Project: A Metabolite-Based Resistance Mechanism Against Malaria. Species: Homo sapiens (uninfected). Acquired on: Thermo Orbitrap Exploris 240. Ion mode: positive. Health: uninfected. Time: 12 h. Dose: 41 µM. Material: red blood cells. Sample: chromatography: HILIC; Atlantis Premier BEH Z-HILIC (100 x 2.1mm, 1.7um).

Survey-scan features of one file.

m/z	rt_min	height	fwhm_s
536.801	8.51	4.7e5	5
604.789	8.51	3.2e5	4
606.786	8.51	3.0e5	4
684.802	8.51	2.9e5	6
105.042	8.51	2.8e5	9
674.773	8.51	2.0e5	5
672.776	8.51	2.0e5	4
414.850	8.51	1.9e5	5
132.003	8.51	1.6e5	7
740.763	8.51	1.6e5	5
742.760	8.51	1.5e5	5
732.732	8.51	1.1e5	5
482.837	8.51	1.0e5	5
810.748	8.51	8.2e4	5
808.751	8.51	8.1e4	5
618.812	8.51	8.1e4	5
82.026	8.51	7.9e4	7
389.250	8.51	7.2e4	15
682.805	8.52	3.4e5	6
750.792	8.52	2.5e5	7
752.789	8.52	1.6e5	6
818.779	8.52	1.5e5	7
820.777	8.52	9.9e4	6
550.823	8.52	8.5e4	4
399.308	8.52	8.4e4	11
262.134	8.52	7.9e4	7
429.318	8.52	7.2e4	13
692.834	8.54	6.5e5	6
760.821	8.54	4.3e5	6
828.808	8.54	2.5e5	6
90.978	8.54	1.9e5	6
886.766	8.54	9.8e4	6
90.979	8.54	9.7e4	5
135.003	8.54	9.5e4	7
331.209	8.54	8.8e4	19
770.850	8.55	4.8e5	6
226.944	8.55	4.0e5	7
838.837	8.55	2.7e5	7
226.942	8.55	1.2e5	7
378.900	8.55	1.1e5	14
765.835	8.55	9.2e4	4
896.795	8.55	9.2e4	6
310.913	8.55	7.6e4	18
349.183	8.55	7.1e4	12
261.131	8.57	4.6e5	16
242.925	8.57	3.1e5	18
215.125	8.60	1.0e5	17
273.167	8.60	8.5e4	23
217.104	8.62	4.9e5	18
173.078	8.62	3.4e5	18
446.887	8.62	8.9e4	14
250.041	8.63	5.1e5	7
299.182	8.63	1.1e5	14
144.102	8.65	5.6e5	7
194.117	8.66	4.8e5	21
144.138	8.66	8.9e4	26
103.123	8.66	7.1e4	21
118.086	8.68	3.8e5	7
112.095	8.68	1.2e5	30
305.148	8.69	3.8e5	11
307.143	8.71	1.3e5	11
231.170	8.71	1.2e5	9
69.045	8.71	7.2e4	66
97.076	8.72	9.0e4	61
368.219	8.72	7.9e4	18
117.138	8.74	1.3e5	24
113.107	8.76	4.8e5	27
261.144	8.76	1.3e5	7
145.170	8.76	8.8e4	64
102.128	8.77	2.4e5	34
132.065	8.79	5.1e5	3
130.159	8.79	3.4e5	16
184.181	8.79	2.7e5	18
245.106	8.82	5.9e5	11
115.123	8.82	5.0e5	18
184.985	8.82	4.4e5	15
79.021	8.82	1.4e5	68
184.090	8.82	1.0e5	12
139.123	8.83	3.7e5	56
274.085	8.83	2.1e5	11
130.159	8.85	3.2e5	18
118.086	8.86	4.8e5	19
133.074	8.88	2.2e5	3
283.062	8.88	1.1e5	6
176.029	8.88	1.1e5	11
267.088	8.88	1.0e5	6
184.985	8.89	4.7e5	6
195.123	8.89	2.4e5	24
278.123	8.89	8.8e4	13
162.112	8.91	2.2e5	22
616.176	8.91	9.9e4	60
88.076	8.93	2.9e5	56
86.060	8.93	1.1e5	12
260.149	8.93	7.1e4	9
249.155	8.94	1.6e5	14
227.139	8.94	8.3e4	10
439.183	8.94	7.3e4	10
155.062	8.96	1.9e5	13
323.084	8.97	1.6e5	11
132.070	8.99	1.3e5	8
406.131	8.99	1.3e5	10
516.122	8.99	1.0e5	10
132.055	8.99	9.7e4	8
344.227	8.99	7.7e4	62
136.048	9.00	5.7e5	13
509.247	9.00	2.1e5	15
563.241	9.00	1.7e5	9
454.153	9.00	1.4e5	11
384.150	9.00	1.2e5	9
422.106	9.00	1.1e5	10
432.171	9.02	5.8e5	9
176.040	9.02	5.2e5	14
75.100	9.02	5.0e5	6
438.179	9.02	4.5e5	11
678.336	9.02	4.3e5	8
307.110	9.02	4.0e5	13
569.248	9.02	2.4e5	10
809.405	9.02	1.6e5	6
700.318	9.02	1.4e5	9
301.102	9.02	1.3e5	9
612.801	9.02	1.2e5	9
329.092	9.02	1.2e5	13
694.309	9.02	7.5e4	8
620.788	9.02	7.1e4	5
525.285	9.03	4.3e5	7
192.014	9.03	3.2e5	14
152.022	9.03	2.9e5	14
264.143	9.03	2.6e5	10
286.125	9.03	8.9e4	10
234.002	9.03	7.8e4	9
494.811	9.03	7.4e4	5
171.029	9.03	7.0e4	12
181.988	9.05	8.1e4	40
388.254	9.05	7.3e4	39
363.071	9.05	7.0e4	5
94.062	9.06	2.1e5	10
277.104	9.06	1.2e5	34
233.078	9.06	1.1e5	36
115.123	9.08	4.2e5	8
167.154	9.08	1.9e5	81
244.028	9.08	7.5e4	15
118.086	9.09	3.9e5	6
132.101	9.09	3.8e5	11
378.178	9.09	9.6e4	6
356.196	9.11	6.9e4	15
263.082	9.13	5.8e5	10
247.108	9.14	2.5e5	10
118.086	9.16	4.6e5	6
115.123	9.16	4.4e5	6
368.219	9.16	8.9e4	10
192.123	9.16	7.1e4	48
132.102	9.17	4.2e5	6
194.117	9.17	4.0e5	17
185.960	9.17	1.7e5	9
129.066	9.19	4.2e5	6
162.112	9.19	3.0e5	23
169.986	9.19	2.8e5	9
204.123	9.19	8.0e4	24
124.079	9.20	3.1e5	9
74.060	9.22	2.3e5	31
102.055	9.22	1.5e5	9
148.004	9.22	8.4e4	8
180.003	9.22	8.3e4	14
164.029	9.23	1.2e5	13
121.069	9.23	8.1e4	8
115.123	9.26	5.2e5	21
113.107	9.26	4.7e5	28
102.128	9.26	2.9e5	24
184.181	9.26	2.8e5	31
114.091	9.26	1.6e5	64
156.149	9.26	1.0e5	35
494.811	9.26	7.6e4	3
72.081	9.28	3.3e5	51
182.165	9.30	2.1e5	50
118.086	9.31	4.6e5	19
263.082	9.31	2.1e5	4
143.154	9.33	1.4e5	47
305.148	9.33	1.0e5	6
368.219	9.33	9.1e4	6
226.951	9.33	7.7e4	17
64.016	9.36	3.4e5	36
130.159	9.36	3.3e5	27
100.112	9.36	1.8e5	53
157.133	9.37	1.1e5	33
284.206	9.40	1.3e5	34
90.055	9.43	3.8e5	22
240.180	9.46	1.4e5	32
375.321	9.46	1.1e5	30
116.107	9.51	1.1e5	64
210.196	9.51	9.4e4	66
172.133	9.53	9.0e4	63
247.108	9.56	8.8e4	6
228.196	9.56	7.3e4	33
100.112	9.57	1.8e5	13
203.223	9.59	1.3e5	8
521.168	9.60	5.0e5	5
299.043	9.60	3.0e5	6
302.114	9.60	2.5e5	16
132.077	9.60	2.3e5	10
555.106	9.60	1.4e5	5
172.067	9.62	6.7e5	9
132.102	9.62	5.5e5	17
759.266	9.62	4.2e5	5
139.123	9.62	3.7e5	12
537.142	9.62	2.4e5	6
370.175	9.62	2.3e5	15
775.240	9.62	1.9e5	4
327.206	9.62	9.1e4	3
748.275	9.63	4.3e5	4
618.736	9.63	3.5e5	13
268.104	9.63	2.1e5	22
128.070	9.63	1.4e5	461
522.262	9.63	1.3e5	5
445.138	9.63	1.3e5	8
265.102	9.65	4.4e5	13
81.921	9.65	3.0e5	10
521.241	9.65	2.9e5	14
130.086	9.65	1.3e5	7
167.013	9.65	1.2e5	47
287.080	9.65	1.2e5	5
82.032	9.65	7.1e4	6
503.200	9.66	4.6e5	11
864.320	9.66	4.0e5	11
756.259	9.66	4.0e5	9
760.360	9.66	3.3e5	13
239.079	9.66	3.1e5	10
537.115	9.66	2.8e5	13
856.332	9.66	2.7e5	11
753.759	9.66	2.2e5	11
79.021	9.66	1.8e5	98
741.280	9.66	1.5e5	6
256.175	9.66	1.2e5	64
774.219	9.68	3.9e5	10
295.025	9.68	3.6e5	13
481.195	9.68	2.6e5	9
152.036	9.68	2.6e5	6
239.060	9.68	2.6e5	10
847.342	9.68	1.5e5	6
262.087	9.68	1.2e5	6
410.165	9.70	4.8e5	9
191.102	9.70	2.6e5	9
241.093	9.70	2.3e5	9
126.055	9.70	1.7e5	166
243.100	9.70	1.3e5	9
726.291	9.70	1.3e5	7
79.479	9.71	4.5e5	8
99.091	9.71	4.1e5	9
872.307	9.71	2.7e5	12
88.075	9.71	2.4e5	5
221.095	9.71	2.2e5	8
297.021	9.71	2.0e5	10
615.226	9.71	1.9e5	9
531.119	9.71	1.7e5	9
352.164	9.71	1.1e5	13
83.696	9.71	1.0e5	8
286.159	9.73	3.9e5	15
119.302	9.73	2.6e5	9
543.113	9.73	1.9e5	10
99.090	9.73	1.9e5	10
856.834	9.73	1.5e5	10
81.977	9.73	1.1e5	7
768.213	9.74	2.7e5	6
242.098	9.74	2.7e5	11
74.060	9.74	2.5e5	6
775.215	9.74	2.3e5	10
237.090	9.74	2.0e5	9
541.114	9.74	1.9e5	11
74.096	9.74	1.5e5	8
60.028	9.74	1.2e5	10
734.278	9.76	6.0e5	9
312.195	9.76	5.2e5	15
477.222	9.76	4.6e5	11
740.282	9.76	4.2e5	12
539.117	9.76	3.5e5	11
83.060	9.76	2.7e5	100
480.213	9.76	2.4e5	9
759.340	9.76	2.2e5	5
336.052	9.76	1.9e5	14
258.109	9.77	6.0e5	7
146.081	9.77	1.7e5	169
522.262	9.77	1.5e5	5
162.076	9.77	1.5e5	142
538.118	9.77	1.4e5	12
618.235	9.79	6.1e5	5
144.065	9.79	1.6e5	22
247.128	9.79	1.4e5	6
748.777	9.79	7.7e4	4
88.076	9.80	3.4e5	19
298.162	9.80	2.0e5	5
261.078	9.80	1.6e5	3
775.240	9.80	1.5e5	5
521.168	9.82	3.6e5	5
759.266	9.82	3.3e5	5
537.142	9.82	1.6e5	5
555.105	9.82	1.2e5	5
317.007	9.82	7.4e4	4
283.070	9.83	4.0e5	5
299.043	9.83	3.4e5	5
72.081	9.83	3.3e5	13
130.159	9.83	2.9e5	6
64.016	9.83	2.7e5	86
132.077	9.83	2.2e5	10
217.104	9.83	1.1e5	48
156.149	9.83	1.0e5	132
139.988	9.83	7.5e4	13
159.149	9.83	7.1e4	11
139.123	9.85	3.3e5	12
406.132	9.85	1.2e5	7
230.079	9.85	1.0e5	8
184.985	9.86	5.5e5	56
115.123	9.86	4.4e5	20
194.117	9.86	4.4e5	5
118.086	9.88	4.9e5	26
117.138	9.88	1.1e5	87
274.092	9.88	7.7e4	9
145.170	9.88	7.6e4	95
76.039	9.90	3.9e5	11
203.223	9.90	2.8e5	34
184.181	9.90	2.7e5	137
129.102	9.90	2.5e5	37
191.040	9.90	2.1e5	3
162.112	9.90	2.1e5	19
368.219	9.90	1.2e5	7
192.123	9.90	7.3e4	37
247.108	9.91	4.6e5	14
132.102	9.91	3.9e5	6
256.175	9.91	1.6e5	232
417.222	9.91	1.4e5	5
198.117	9.91	1.3e5	6
257.172	9.91	7.3e4	6
148.080	9.93	4.7e5	3
241.154	9.93	7.5e4	11
472.240	9.94	8.5e4	10
375.065	9.96	7.8e4	6
191.040	9.97	6.8e5	11
234.121	9.97	5.9e5	10
225.127	9.97	3.7e5	12
207.014	9.97	2.8e5	14
148.073	9.97	2.0e5	5
252.144	9.97	1.8e5	12
359.091	9.97	1.6e5	11
349.065	9.97	1.5e5	10
167.022	9.97	1.5e5	8
527.142	9.97	8.4e4	5
685.167	9.97	7.2e4	7
387.021	9.97	7.0e4	9
154.134	9.99	4.6e5	16
194.117	9.99	3.6e5	5
371.047	9.99	2.3e5	10
495.134	9.99	1.6e5	9
337.109	9.99	1.5e5	9
373.042	9.99	9.5e4	9
380.190	9.99	7.5e4	8
539.097	9.99	7.3e4	9
372.044	9.99	7.2e4	9
262.128	10.00	1.3e5	8
293.084	10.00	9.6e4	7
95.060	10.00	7.2e4	9
153.066	10.00	7.1e4	10
385.175	10.02	2.5e5	8
152.032	10.02	2.0e5	7
270.192	10.02	9.9e4	10
293.145	10.02	8.4e4	6
290.965	10.02	8.4e4	9
147.069	10.02	7.7e4	9
379.031	10.02	7.3e4	7
132.102	10.03	4.1e5	6
147.079	10.03	3.3e5	8
147.080	10.03	3.2e5	8
148.073	10.03	2.9e5	5
101.071	10.03	2.8e5	9
315.127	10.03	2.4e5	9
151.048	10.03	1.9e5	8
492.126	10.03	1.7e5	6
187.030	10.03	1.5e5	9
477.161	10.03	1.2e5	8
186.035	10.03	1.2e5	8
147.082	10.03	8.9e4	6
191.114	10.03	7.9e4	8
517.116	10.03	7.7e4	9
213.136	10.03	7.0e4	7
147.072	10.05	2.3e5	7
147.081	10.05	1.2e5	6
245.993	10.05	1.2e5	8
514.108	10.05	1.2e5	9
346.057	10.05	1.1e5	10
331.092	10.07	1.0e5	9
244.022	10.07	9.1e4	13
113.107	10.08	4.6e5	74
132.102	10.08	4.4e5	9
97.076	10.13	9.0e4	289
130.159	10.14	3.1e5	4
102.128	10.14	2.7e5	31
143.154	10.14	1.3e5	122
144.138	10.16	7.5e4	130
90.055	10.17	1.9e5	10
191.139	10.20	2.1e5	11
177.024	10.22	4.2e5	10
841.444	10.22	7.2e4	3
118.086	10.24	5.1e5	5
